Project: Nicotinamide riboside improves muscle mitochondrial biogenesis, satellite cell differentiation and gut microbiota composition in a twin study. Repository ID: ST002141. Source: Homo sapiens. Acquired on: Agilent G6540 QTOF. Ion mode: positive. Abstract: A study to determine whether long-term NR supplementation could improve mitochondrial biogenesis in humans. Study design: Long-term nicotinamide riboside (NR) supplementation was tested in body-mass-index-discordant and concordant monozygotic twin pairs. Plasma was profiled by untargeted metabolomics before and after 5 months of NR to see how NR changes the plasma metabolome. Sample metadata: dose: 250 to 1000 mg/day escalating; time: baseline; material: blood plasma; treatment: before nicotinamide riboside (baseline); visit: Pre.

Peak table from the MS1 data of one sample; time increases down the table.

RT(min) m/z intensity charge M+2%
4.63 289.293 4.5e2 - -
4.64 241.156 1.0e3 - -
4.64 237.169 5.2e2 - -
4.64 150.114 4.6e2 - -
4.65 192.139 1.9e3 - -
4.65 382.380 8.5e2 - -
4.65 174.124 8.2e2 - -
4.65 707.489 7.2e2 1 -
4.65 90.935 4.7e2 - -
4.65 435.323 4.3e2 - -
4.65 409.375 4.0e2 - -
4.66 250.175 8.7e2 - -
4.66 180.050 8.4e2 - -
4.68 173.079 1.4e3 - -
4.69 1111.787 9.8e2 - -
4.69 1247.265 7.1e2 - -
4.69 473.343 5.1e2 - -
4.70 1315.748 8.7e2 - -
4.70 1519.708 8.0e2 - -
4.70 1009.302 5.4e2 - -
4.71 975.812 1.1e3 - -
4.71 65.019 9.8e2 - -
4.71 385.296 5.6e2 - -
4.71 1043.296 5.5e2 2 -
4.71 1248.770 4.0e2 - -
4.72 132.003 2.4e3 - -
4.72 1111.284 6.6e2 - -
4.72 1417.727 6.6e2 - -
4.72 1077.302 4.2e2 - -
4.74 304.102 1.5e3 - -
4.74 443.333 1.1e3 - -
4.74 575.410 5.0e2 - -
4.75 399.308 1.2e3 - -
4.75 457.352 1.1e3 - -
4.75 1485.215 7.2e2 - -
4.75 1077.288 6.9e2 - -
4.75 1587.190 5.6e2 2 -
4.75 1247.248 4.9e2 - -
4.75 976.819 4.2e2 - -
4.75 1044.800 4.1e2 - -
4.76 1552.701 8.2e2 1 -
4.76 736.853 6.8e2 - -
4.76 65.607 5.2e2 - -
4.76 501.375 5.0e2 - -
4.77 140.068 1.9e3 - -
4.77 355.281 1.1e3 - -
4.77 1416.728 9.6e2 - -
4.77 1349.239 6.2e2 - -
4.77 261.131 5.8e2 - -
4.77 1213.259 4.8e2 - -
4.78 1586.693 1.9e3 1 -
4.78 1348.737 1.4e3 1 -
4.78 872.828 1.0e3 - -
4.78 1484.714 9.2e2 - -
4.78 385.291 7.6e2 - -
4.78 1247.760 7.4e2 - -
4.78 413.322 6.6e2 - -
4.78 531.386 5.4e2 - -
4.78 341.265 5.2e2 - -
4.78 1281.253 5.2e2 - -
4.78 54.924 4.5e2 - -
4.79 1450.718 2.5e3 1 -
4.79 1518.707 2.4e3 - -
4.79 1008.802 1.2e3 1 -
4.79 1212.765 1.1e3 1 -
4.79 1179.272 6.9e2 2 -
4.79 369.296 5.9e2 - -
4.80 1076.791 1.2e3 1 -
4.80 1280.751 1.1e3 - -
4.80 429.317 6.8e2 - -
4.80 457.345 6.6e2 - -
4.80 1383.234 6.5e2 2 -
4.80 1145.279 5.6e2 - -
4.80 1417.219 5.5e2 - -
4.80 1553.204 5.3e2 - -
4.81 217.105 1.3e3 - -
4.81 940.818 1.2e3 - -
4.81 1144.777 1.2e3 - -
4.81 290.161 8.0e2 - -
4.81 976.809 5.9e2 - -
4.81 772.852 5.0e2 - -
4.81 975.311 4.6e2 - -
4.82 251.182 5.9e2 - -
4.82 317.192 5.4e2 - -
4.82 584.469 5.0e2 1 -
4.83 1383.749 7.0e2 - -
4.83 1372.701 6.0e2 - -
4.83 744.846 5.5e2 - -
4.83 880.823 4.9e2 - -
4.83 1112.792 4.8e2 - -
4.84 125.032 8.1e2 - -
4.84 1152.771 4.6e2 - -
4.84 308.295 4.6e2 - -
4.85 570.455 1.4e3 - -
4.85 452.392 1.3e3 - -
4.85 255.097 9.5e2 - -
4.85 1168.743 6.8e2 - -
4.85 226.160 6.5e2 - -
4.85 1236.725 5.7e2 - -
4.85 1576.669 5.7e2 - -
4.85 1304.719 5.6e2 - -
4.85 1084.794 5.0e2 - -
4.85 948.808 5.0e2 - -
4.85 1440.692 4.9e2 - -
4.85 72.081 4.9e2 - -
4.85 559.516 4.8e2 - -
4.85 157.133 4.4e2 - -
4.85 311.256 4.2e2 - -
4.85 1207.754 4.2e2 - -
4.85 273.166 4.1e2 - -
4.86 608.876 1.3e3 - -
4.86 123.054 6.0e2 - -
4.86 948.820 5.1e2 - -
4.86 157.170 4.9e2 - -
4.86 1220.764 4.8e2 - -
4.86 644.496 4.3e2 - -
4.86 513.420 4.1e2 - -
4.87 540.888 7.6e2 - -
4.87 129.103 6.6e2 - -
4.87 600.467 6.4e2 - -
4.87 694.832 5.8e2 - -
4.87 450.317 5.6e2 - -
4.87 215.126 5.2e2 - -
4.87 422.881 4.7e2 - -
4.88 497.424 5.5e2 - -
4.88 227.957 5.4e2 - -
4.88 663.447 4.4e2 - -
4.88 1077.856 4.4e2 - -
4.89 194.023 1.6e3 - -
4.89 329.998 1.5e3 - -
4.89 133.032 1.2e3 - -
4.89 104.053 9.1e2 - -
4.89 941.883 7.6e2 - -
4.89 465.971 7.5e2 - -
4.89 805.908 6.3e2 - -
4.89 601.946 6.2e2 - -
4.89 658.509 5.6e2 - -
4.89 737.922 5.3e2 - -
4.89 1009.869 5.2e2 - -
4.89 265.118 4.7e2 - -
4.89 322.288 4.2e2 - -
4.90 250.178 1.0e3 - -
4.90 227.174 7.2e2 - -
4.90 669.936 6.5e2 - -
4.90 469.391 4.4e2 - -
4.90 59.061 4.0e2 - -
4.91 144.102 1.7e3 - -
4.91 452.396 1.1e3 - -
4.91 496.421 1.1e3 - -
4.91 964.783 8.7e2 - -
4.91 377.324 6.9e2 - -
4.92 488.871 1.4e3 - -
4.92 624.843 8.8e2 - -
4.92 896.795 7.3e2 - -
4.92 414.268 5.2e2 - -
4.93 146.981 2.1e3 - -
4.93 512.415 1.2e3 - -
4.93 828.806 9.4e2 - -
4.93 105.954 8.4e2 - -
4.93 129.102 6.9e2 - -
4.93 1032.770 6.8e2 - -
4.93 174.123 4.5e2 - -
4.94 216.923 1.9e3 - -
4.94 906.820 1.7e3 - -
4.94 338.344 1.4e3 - -
4.94 556.860 1.2e3 - -
4.94 692.833 1.2e3 - -
4.94 212.147 8.1e2 - -
4.94 439.381 7.5e2 - -
4.94 964.774 4.7e2 - -
4.94 676.864 4.4e2 - -
4.95 360.324 9.4e2 - -
4.95 256.176 5.2e2 - -
4.95 453.397 4.3e2 - -
4.95 558.860 4.3e2 - -
4.95 762.817 4.1e2 - -
4.96 103.956 1.7e3 - -
4.96 204.142 1.1e3 - -
4.96 760.821 1.0e3 - -
4.96 364.341 8.4e2 - -
4.96 142.097 7.1e2 - -
4.96 308.294 7.0e2 - -
4.96 243.288 5.4e2 - -
4.96 818.776 5.2e2 - -
4.96 1022.745 4.1e2 - -
4.97 139.122 9.6e2 - -
4.97 215.139 5.8e2 - -
4.97 707.489 5.1e2 - -
4.98 424.362 1.3e3 - -
4.98 352.897 1.1e3 - -
4.98 166.087 6.1e2 - -
4.99 482.405 2.2e3 - -
4.99 570.457 1.4e3 1 -
4.99 413.266 1.2e3 - -
4.99 104.070 9.6e2 - -
4.99 136.112 5.1e2 - -
5.00 526.431 2.0e3 - -
5.00 685.437 6.3e2 - -
5.00 218.920 6.0e2 - -
5.00 923.011 5.2e2 - -
5.00 122.054 5.0e2 - -
5.00 239.153 4.8e2 - -
5.01 338.342 1.8e3 - -
5.01 350.327 1.1e3 - -
5.01 382.379 9.0e2 - -
5.01 284.909 7.8e2 - -
5.01 170.127 5.1e2 - -
5.02 370.957 7.8e2 - -
5.02 336.311 7.0e2 - -
5.02 143.118 6.7e2 - -
5.02 266.222 5.0e2 - -
5.02 484.952 4.4e2 - -
5.03 394.352 2.2e3 - -
5.03 173.079 1.8e3 - -
5.03 132.102 1.4e3 - -
5.03 492.982 5.1e2 - -
5.03 460.968 5.0e2 - -
5.03 311.314 4.6e2 - -
5.03 59.060 4.5e2 - -
5.04 178.087 2.8e3 - -
5.04 783.033 2.6e3 - -
5.04 280.988 2.2e3 - -
5.04 326.994 1.0e3 - -
5.04 156.078 8.9e2 - -
5.04 470.997 8.3e2 - -
5.04 396.041 7.8e2 - -
5.04 586.050 5.4e2 - -
5.04 840.992 4.4e2 - -
5.04 198.160 4.3e2 - -
5.05 761.052 2.7e3 - -
5.05 593.022 2.5e3 1 -
5.05 438.378 2.3e3 - -
5.05 259.005 2.0e3 - -
5.05 452.393 1.2e3 - -
5.05 348.975 1.0e3 - -
5.05 237.170 7.9e2 - -
5.05 169.036 7.1e2 - -
5.05 538.986 6.6e2 - -
5.05 199.129 5.7e2 - -
5.05 114.054 5.2e2 - -
5.06 234.982 1.1e3 - -
5.06 527.434 7.6e2 - -
5.06 584.472 6.8e2 - -
5.06 175.108 6.6e2 - -
5.06 227.175 4.3e2 - -
5.07 270.958 1.3e3 - -
5.07 408.368 1.1e3 1 -
5.07 158.067 8.3e2 - -
5.07 395.356 7.2e2 - -
5.07 339.347 5.3e2 - -
5.07 615.485 4.5e2 - -
5.08 180.050 2.0e3 - -
5.08 362.926 7.9e2 - -
5.08 193.143 6.2e2 - -
5.08 242.156 6.0e2 - -
5.08 453.393 5.0e2 - -
5.09 413.267 1.4e3 - -
5.09 310.311 1.2e3 - -
5.09 468.390 1.2e3 - -
5.09 156.114 7.2e2 - -
5.09 174.123 6.4e2 - -
5.09 435.320 6.1e2 - -
5.09 430.913 6.0e2 - -
5.10 241.155 1.9e3 - -
5.10 377.327 5.6e2 - -
5.11 140.068 2.1e3 - -
5.11 230.036 4.3e2 - -
5.12 200.068 1.9e3 - -
5.12 298.025 1.6e3 - -
5.12 103.039 1.1e3 - -
5.12 55.054 1.0e3 - -
5.12 218.921 5.7e2 - -
5.13 158.964 2.7e3 - -
5.13 296.009 2.7e3 - -
5.13 60.080 1.3e3 - -
5.13 125.020 1.3e3 - -
5.13 252.080 6.0e2 - -
5.13 386.122 5.0e2 - -
5.13 223.152 4.3e2 - -
5.14 430.160 1.9e3 - -
5.14 294.939 1.6e3 - -
5.14 228.022 1.4e3 - -
5.14 154.026 1.4e3 - -
5.14 363.995 9.2e2 - -
5.14 219.990 7.2e2 - -
5.14 600.461 5.5e2 - -
5.14 251.183 5.1e2 - -
5.14 491.010 5.0e2 - -
5.15 359.124 1.5e3 - -
5.15 217.994 8.4e2 - -
5.15 243.286 7.1e2 - -
5.16 284.909 6.0e2 - -
5.17 225.131 6.8e2 - -
5.17 223.155 6.3e2 - -
5.18 136.043 9.1e2 - -
5.18 146.081 8.9e2 - -
5.18 114.055 8.2e2 - -
5.18 119.016 8.1e2 - -
5.18 204.132 6.4e2 - -
5.18 453.398 5.6e2 - -
5.18 139.049 5.0e2 - -
5.18 658.515 4.4e2 - -
5.19 408.368 1.5e3 - -
5.19 391.284 8.7e2 1 -
5.19 227.170 7.1e2 - -
5.19 382.378 7.0e2 - -
5.19 272.233 6.9e2 - -
5.19 644.489 5.1e2 - -
5.20 227.176 5.7e2 - -
5.20 142.097 5.6e2 - -
5.21 288.289 1.3e3 - -
5.21 173.079 1.1e3 - -
5.21 364.341 8.1e2 - -
5.21 89.059 4.1e2 - -
5.22 380.337 1.0e3 - -
5.22 250.178 9.2e2 - -
5.22 59.060 5.2e2 - -
5.22 145.076 4.8e2 - -
5.22 559.514 4.6e2 - -
5.22 109.076 4.3e2 - -
5.22 157.133 4.2e2 - -
5.23 204.135 7.4e2 - -
5.23 275.161 7.2e2 - -
5.23 215.137 6.9e2 - -
5.23 266.221 4.1e2 - -
5.24 208.135 7.3e2 - -
5.24 295.211 6.9e2 - -
5.24 138.057 5.5e2 - -
5.24 336.309 5.0e2 - -
5.25 492.142 1.4e3 - -
5.25 658.504 6.9e2 - -
5.25 450.319 5.0e2 - -
5.25 244.189 4.0e2 - -
5.26 245.160 1.6e3 - -
5.26 216.921 6.0e2 - -
5.26 376.316 5.1e2 - -
5.27 174.123 5.4e2 - -
5.27 378.327 5.1e2 - -
5.27 308.291 4.6e2 - -
5.29 685.433 1.1e3 - -
5.29 82.945 8.3e2 - -
5.30 212.146 8.6e2 - -
5.30 288.089 7.4e2 - -
5.31 156.103 9.2e2 - -
5.31 221.024 8.8e2 - -
5.31 239.149 8.3e2 - -
5.31 414.268 7.4e2 - -
5.32 537.531 5.9e2 - -
5.32 334.141 5.4e2 - -
5.32 289.070 4.6e2 - -
5.32 265.116 4.6e2 - -
5.32 474.187 4.4e2 - -
5.33 79.990 8.7e2 - -
5.33 147.045 7.4e2 - -
5.33 334.136 7.0e2 - -
5.33 256.176 5.5e2 - -
5.33 196.124 4.3e2 - -
5.34 123.044 2.2e3 - -
5.34 501.198 1.8e3 - -
5.34 416.145 1.3e3 1 -
5.34 599.237 8.9e2 - -
5.34 266.172 8.9e2 - -
5.34 391.103 8.4e2 - -
5.34 128.081 7.7e2 - -
5.34 281.196 6.1e2 - -
5.34 138.056 5.9e2 - -
5.34 432.121 5.5e2 - -
5.34 308.294 5.0e2 - -
5.34 164.118 4.9e2 - -
5.34 222.035 4.8e2 - -
5.35 119.049 1.2e3 - -
5.35 210.160 5.2e2 - -
5.35 587.545 4.2e2 - -
5.36 146.092 6.0e2 - -
5.36 289.074 5.8e2 - -
5.37 406.328 9.4e2 - -
5.37 199.104 8.4e2 - -
5.37 686.437 6.8e2 - -
5.37 569.380 5.0e2 - -
5.37 469.391 4.1e2 - -
5.38 359.124 1.6e3 - -
5.38 148.097 7.8e2 - -
5.38 211.070 5.5e2 - -
5.38 472.176 5.1e2 - -
5.39 276.143 2.2e3 1 -
5.39 472.171 5.4e2 - -
5.39 387.124 5.0e2 - -
5.40 198.127 1.9e3 - -
5.40 386.124 1.1e3 - -
5.40 222.113 9.5e2 - -
5.40 376.302 8.3e2 - -
5.40 360.126 7.0e2 - -
5.40 408.307 4.3e2 - -
5.41 237.170 9.4e2 - -
5.41 156.112 6.4e2 - -
5.41 513.417 5.5e2 - -
5.41 141.102 4.6e2 - -
5.41 388.353 4.2e2 - -
5.42 224.095 5.8e2 - -
5.42 330.098 5.2e2 - -
